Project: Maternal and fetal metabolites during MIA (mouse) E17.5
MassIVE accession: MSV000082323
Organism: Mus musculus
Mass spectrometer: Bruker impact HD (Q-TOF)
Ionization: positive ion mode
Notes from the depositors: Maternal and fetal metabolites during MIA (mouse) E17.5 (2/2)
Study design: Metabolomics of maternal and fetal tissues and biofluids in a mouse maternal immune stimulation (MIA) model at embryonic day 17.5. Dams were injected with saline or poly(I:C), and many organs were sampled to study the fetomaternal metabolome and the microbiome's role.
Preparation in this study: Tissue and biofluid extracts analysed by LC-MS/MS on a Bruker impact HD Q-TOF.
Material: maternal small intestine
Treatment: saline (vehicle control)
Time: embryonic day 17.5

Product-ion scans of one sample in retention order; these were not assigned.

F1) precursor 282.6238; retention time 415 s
118.9215=55 119.0164=22 119.0877=26 125.0054=42 136.9299=53
143.1005=29 154.9429=77 157.0308=24 157.0969=29 163.0658=25
169.0415=24 172.9527=100 184.0749=59 190.9596=24 214.9642=24
226.1672=55 228.9766=41 234.9926=38 235.0623=25 243.1039=28
243.1370=53 249.0750=27 251.1070=22 253.1385=24 264.0627=28
265.0124=24 265.0722=25

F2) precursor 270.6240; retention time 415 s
85.0638=28 95.0845=32 125.0920=72 136.9321=62 159.0560=42
172.9553=41 175.1124=25 177.1661=46 177.9612=35 180.9333=46
193.0349=28 202.0013=29 228.9923=35 237.1315=28 237.2201=45
246.1380=38 246.9902=100 250.0892=23 253.1260=30

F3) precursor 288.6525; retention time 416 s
81.0699=26 93.0727=17 95.0865=13 104.1012=13 123.1149=17
162.9614=14 165.0264=13 167.0432=12 184.0748=100 194.0349=17
196.9301=13 214.9422=39 232.9555=13 239.9706=16 240.1004=91
244.0314=12 246.9896=13 256.0073=33 258.0250=13 258.1221=16
269.3035=11 270.9683=18 274.0108=13 278.1263=27 279.1364=19
279.7766=11 280.1491=11 286.9626=16 287.1039=14 287.1371=46

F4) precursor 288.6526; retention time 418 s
97.0654=12 104.1062=14 109.1040=14 125.0012=15 133.1052=11
136.9325=25 154.9399=15 172.9545=33 180.9552=26 181.0261=23
184.0725=100 188.9250=24 189.0615=16 191.0015=13 192.9580=14
208.0016=11 214.9396=14 216.9827=23 228.9789=11 240.0715=15
240.1016=27 240.9573=12 256.0018=29 258.0424=13 259.0157=12
271.0053=13 274.0147=17 279.1567=11

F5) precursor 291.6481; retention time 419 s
79.0516=26 82.0703=11 86.0950=24 91.0501=19 95.0858=20
104.1063=100 105.0704=17 112.9905=39 118.9218=11 125.0015=18
131.0040=11 136.9322=15 162.9463=23 172.9517=26 180.9594=20
184.0717=96 189.1647=10 190.9620=11 198.9686=24 216.9753=32
228.9785=46 233.9269=10 240.1028=18 241.1075=18 246.9843=21
255.0011=11 255.1360=21 263.0970=13 283.1432=16

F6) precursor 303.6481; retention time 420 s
86.1025=25 104.1036=21 109.1001=20 118.9194=30 124.9996=33
129.0697=20 136.9277=43 137.0622=22 139.0313=25 145.0984=21
154.1460=28 156.0083=19 156.9445=20 171.0514=26 172.9495=35
181.0102=21 183.0456=22 184.0718=100 188.9244=20 192.9700=24
198.9750=69 210.9678=22 212.2332=21 216.9790=32 229.8480=19
231.0797=21 232.2034=22 240.1021=28 244.0131=21 250.9550=20
262.1114=20 272.1732=23 275.1092=33 284.0585=20

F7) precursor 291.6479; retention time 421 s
91.0579=43 93.0696=100 103.0554=47 104.0902=57 104.1074=75
105.0462=31 105.0622=39 118.9210=61 125.0818=32 127.1172=50
133.1058=44 136.9298=36 139.1154=42 146.0007=33 147.1082=33
155.0113=36 172.9560=54 176.9515=37 178.0525=44 184.0748=57
185.0763=75 187.0535=28 190.9770=46 203.1447=37 210.9599=33
216.9750=29 228.9684=31 237.2279=65 240.1026=46 246.1244=33
255.1309=58 275.1889=36 281.0246=37 286.0009=42 289.9777=51

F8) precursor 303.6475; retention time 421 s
97.1011=58 99.1200=60 104.1107=74 107.0705=51 120.0753=44
135.1165=63 167.0241=65 181.1930=47 184.0800=100 185.0731=56
202.9592=67 211.0701=65 212.2373=60 215.1828=65 216.9799=58
228.9573=44 228.9909=77 231.0626=53 240.0943=53 241.0057=79
254.9959=47 270.1108=49 271.9941=84 276.0945=58 279.0658=49
282.8972=65 287.2027=47 292.1276=74 299.1295=53

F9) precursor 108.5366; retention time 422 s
87.0030=90 95.0091=69 95.0307=26 98.0419=40 107.0205=100

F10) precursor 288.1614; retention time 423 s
97.0673=16 104.1078=19 118.9240=30 124.9992=22 136.9323=22
166.0644=12 180.9546=10 184.0751=84 198.9664=19 203.9496=13
211.1726=13 217.9933=13 228.9126=16 236.2042=13 240.0993=80
249.1398=13 255.2236=14 267.8574=11 268.1566=34 268.9559=12
276.9921=12 277.1544=100 278.1129=19 286.1596=35

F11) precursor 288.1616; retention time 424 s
86.0953=15 104.1096=21 136.1267=7 146.0057=8 180.9569=7
184.0705=80 190.9650=7 202.9637=8 214.1541=9 240.0998=88
241.1017=11 244.0190=7 258.0433=12 267.8433=12 268.1529=43
268.8041=7 270.8443=8 271.2396=11 277.1576=100 278.1287=15
278.2506=11 286.1572=42

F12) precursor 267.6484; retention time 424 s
104.1104=8 124.9998=14 130.9946=14 139.0899=9 165.0971=8
167.0260=9 172.9526=16 180.9565=23 184.0733=78 190.9632=19
198.9736=10 205.0111=8 216.9814=17 218.1016=9 220.1440=9
230.0890=9 240.0989=100 243.7552=10

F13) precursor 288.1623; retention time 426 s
86.0943=23 95.0853=24 124.9992=23 136.9345=30 154.9447=28
158.0412=22 162.9429=20 172.9529=60 181.0280=20 184.0740=100
190.1095=13 190.9627=40 214.1779=21 220.9951=15 222.9076=14
228.9782=24 232.1689=36 240.1015=47 241.0868=14 246.9938=13
263.9129=24 265.8701=13 268.3064=13 269.1233=22 270.1936=15
271.2187=20 271.2784=21 277.1469=14 278.1273=43 278.8527=14

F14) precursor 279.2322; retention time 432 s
81.0691=18 83.0509=4 83.0804=4 93.0725=4 95.0845=32
105.1100=5 109.1036=9 121.1032=4 123.1207=4 129.0895=4
131.0835=3 137.0979=4 137.1335=11 138.0643=5 138.1369=5
141.0892=5 149.0234=3 151.0946=4 151.1526=10 157.1031=3
164.1560=5 169.0985=5 174.1374=5 177.1273=3 184.0719=10
187.1364=5 191.0216=3 209.1542=3 212.9959=4 213.9280=3
214.9601=3 244.2154=4 250.0907=5 261.2196=5 266.1108=4
279.2325=100

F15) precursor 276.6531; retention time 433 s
81.0689=95 85.0663=38 85.0998=32 86.0954=37 95.0878=71
104.1034=87 109.1020=71 118.8950=34 118.9174=59 119.0878=29
123.1139=61 131.0009=37 136.9326=53 137.1339=90 139.0294=41
146.9684=32 149.1344=34 151.1465=49 162.9530=38 167.0455=44
181.1305=54 181.9573=39 184.0758=100 190.9577=43 198.9703=59
205.1588=32 216.9856=35 247.9867=42 261.2306=38 267.9757=43
268.1504=67

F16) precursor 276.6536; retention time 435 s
81.0689=43 95.0860=37 104.1076=36 111.1143=25 121.1038=22
123.1156=34 131.0072=35 151.1511=37 154.9430=22 158.0378=21
162.9483=47 167.0473=36 177.1307=25 180.9645=34 182.9566=20
184.0761=100 198.9601=36 216.9761=47 221.1172=31 228.9845=24
235.0021=25 237.9924=21 239.2305=25 240.0950=71 249.9724=20
252.9621=47 256.9477=21 266.9936=43 273.2525=35

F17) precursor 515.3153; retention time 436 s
86.0949=14 104.1066=59 105.1104=3 146.9794=6 184.0741=4
198.9676=6 216.9780=3 228.9793=2 240.0979=2 254.9885=2
313.2761=16 314.2778=3 334.9612=2 415.2162=3 449.1998=3
459.2499=80 460.1942=2 460.2529=18 467.2117=2 478.2739=3
478.3307=7 479.3344=2 485.7769=5 486.2755=2 496.3358=2
515.3146=100

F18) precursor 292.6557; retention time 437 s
81.0682=43 86.0935=29 104.0972=21 124.9976=26 132.0943=28
136.9311=24 139.0330=24 158.0394=23 159.1153=18 167.0202=22
168.0528=24 180.9554=30 184.0768=100 198.9654=30 208.0104=21
210.9637=36 228.9769=43 237.9817=21 240.0987=32 241.0136=38
251.0927=18 259.8425=27 271.1031=21 271.1449=18 284.1507=55

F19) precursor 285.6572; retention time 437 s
79.0413=51 86.0971=30 104.1070=36 148.1167=26 158.0420=42
159.0494=42 172.9529=68 180.9546=35 184.0723=85 198.9745=49
200.1409=31 213.9474=27 214.0070=24 216.9812=27 222.1326=46
228.9808=100 241.0142=42 243.2879=27 244.0185=43 258.0435=42
267.2938=24 268.2669=27 268.2985=62 270.1880=34 276.8891=53

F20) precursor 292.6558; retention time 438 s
79.0530=37 86.0992=25 125.0066=24 131.0024=35 135.1153=22
136.9284=34 140.0290=34 150.0532=34 154.9395=22 167.0549=36
169.0410=31 172.9563=25 177.1702=34 180.9568=75 184.0743=100
185.1279=31 190.9626=28 192.9703=24 193.1588=24 210.9661=30
221.1885=22 227.0956=28 232.1369=28 241.0054=25 247.9867=23
251.7847=21 255.2073=27 263.0759=25 265.0083=27 273.2041=22
276.0579=30 276.6958=25 277.2091=38 284.1544=28

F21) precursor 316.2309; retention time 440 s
81.0630=2 83.0905=3 86.0595=2 95.0845=2 104.0729=3
116.0511=2 121.1022=3 149.0603=7 158.9501=2 173.0212=2
182.9842=2 184.0721=2 185.1032=3 199.9354=2 212.2393=7
213.2392=2 214.9936=3 227.1782=2 240.0992=2 244.2624=2
253.2066=2 263.0529=4 269.0963=2 270.1770=2 270.2296=13
272.2899=2 275.1394=2 278.2083=2 284.1347=3 291.6812=2
297.9599=2 299.2014=7 313.1574=2 314.0662=2 314.2885=2
316.2301=100

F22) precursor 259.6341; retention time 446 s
118.9144=24 136.9306=100 147.0580=26 149.0137=31 154.9398=88
170.7907=22 172.9530=86 200.9309=29 205.1300=20 210.9677=57
228.9860=20 229.0473=22 233.0325=34 239.1341=23 246.9888=58
251.9959=27 255.9849=26 258.1225=31

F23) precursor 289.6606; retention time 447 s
104.1106=24 109.0698=16 113.9930=14 118.9220=19 124.9999=29
125.1278=18 128.9630=15 162.9474=17 167.0435=16 173.9053=14
181.0206=16 184.0746=49 190.9612=23 192.0291=16 212.9434=16
214.9436=33 215.9594=14 227.0000=14 237.9951=16 240.1009=100
241.1450=14 255.9996=36 260.0826=14 266.2509=15 267.0594=14
271.2298=22 274.0251=16 281.7310=16 288.1450=34

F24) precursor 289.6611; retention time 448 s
82.0747=13 83.0849=32 95.0863=21 107.0918=13 124.1212=21
135.1183=16 136.9309=26 159.0223=28 172.9482=18 177.0327=15
180.9596=21 181.0224=17 184.0740=89 199.9399=13 211.0583=13
214.9418=39 221.2271=13 224.1105=14 226.9395=15 232.9483=13
235.0405=14 240.0597=14 240.0998=100 247.9964=16 256.0023=96
258.0061=18 280.1298=14 281.1154=15 282.0179=16 285.1172=13
288.1453=14

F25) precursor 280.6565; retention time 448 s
83.0839=8 86.0972=9 97.1006=14 104.1063=42 109.1004=9
112.9893=13 118.9192=10 124.9994=13 131.0016=16 136.9301=18
139.0314=14 149.0108=15 154.9417=17 158.0426=13 162.9460=14
166.0641=10 167.0450=24 172.9473=9 180.9594=11 184.0735=100
185.0773=12 190.9641=13 192.9619=8 198.9715=8 216.9764=12
224.1085=10 228.9768=13 240.1021=32 244.0249=16 245.2308=10
246.9891=12 258.0449=9 263.2378=8 272.1523=7

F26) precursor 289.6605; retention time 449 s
121.1003=23 124.9993=37 130.9984=20 135.1156=18 139.0341=12
158.0301=12 159.0584=15 184.0725=74 188.9267=21 195.9174=14
204.0479=14 214.9376=24 226.9396=15 240.0256=15 240.1049=100
241.0048=13 241.1081=17 247.2391=15 252.9583=15 256.0060=44
258.0283=12 259.0288=13 265.2538=17 270.9684=24 272.9934=15
280.0712=13 281.1582=30 284.8169=13

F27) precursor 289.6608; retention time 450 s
89.0625=12 93.0710=15 95.0897=9 97.1023=13 104.1057=10
112.9934=9 142.9994=13 166.0238=14 167.0439=13 181.0282=20
184.0755=54 199.9824=8 237.1126=8 240.1017=100 247.0866=9
256.0022=34 260.1046=8 265.2471=12 270.9556=14 271.2353=8
274.0180=10 280.8818=24 281.1556=38 281.2526=8 282.0177=9
288.1452=11

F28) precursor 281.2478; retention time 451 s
95.0874=35 97.1005=65 99.0823=23 104.1041=27 112.9871=21
118.9222=32 124.9998=31 133.1003=22 136.9318=69 139.1447=23
153.1281=27 154.9442=30 161.1340=23 165.1304=25 167.1818=19
172.9552=20 177.1621=26 179.1368=22 180.9581=37 184.0756=30
190.9630=26 216.9705=22 228.9777=41 245.2270=100 246.2298=19
246.9906=41 258.0455=22 262.1028=19 262.1252=20 263.2404=92
264.2430=42 279.2367=37 281.2459=79

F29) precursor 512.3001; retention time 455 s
87.0572=5 88.0402=27 98.9845=7 104.1101=12 106.0489=17
124.9974=8 155.0106=6 173.0185=15 184.0740=47 185.0776=6
188.9330=4 260.0538=13 270.2821=7 271.2857=6 288.9542=4
294.2796=8 314.2061=4 327.2901=100 328.2926=15 339.2874=34
340.2943=16 341.2946=8 407.2595=24 408.2446=4 425.2635=4
435.2640=5 446.0890=4 471.7639=4 475.2874=4 493.0363=4
494.2909=21 495.2879=5 509.2732=5 510.2738=4 510.3640=85
512.3005=46

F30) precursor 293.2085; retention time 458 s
81.0699=6 93.0669=3 94.0372=4 105.0245=6 121.1063=3
129.0711=4 149.0118=5 151.0725=4 154.9421=4 155.0020=4
155.9834=4 161.1333=4 172.9878=3 190.9576=3 191.0605=3
197.9871=5 198.9689=5 210.9655=3 222.8837=3 225.1102=6
228.0606=4 228.1093=3 240.1061=6 243.0069=4 252.1321=4
252.2957=5 275.1325=4 276.2671=4 277.2182=7 291.2328=4
293.2086=100
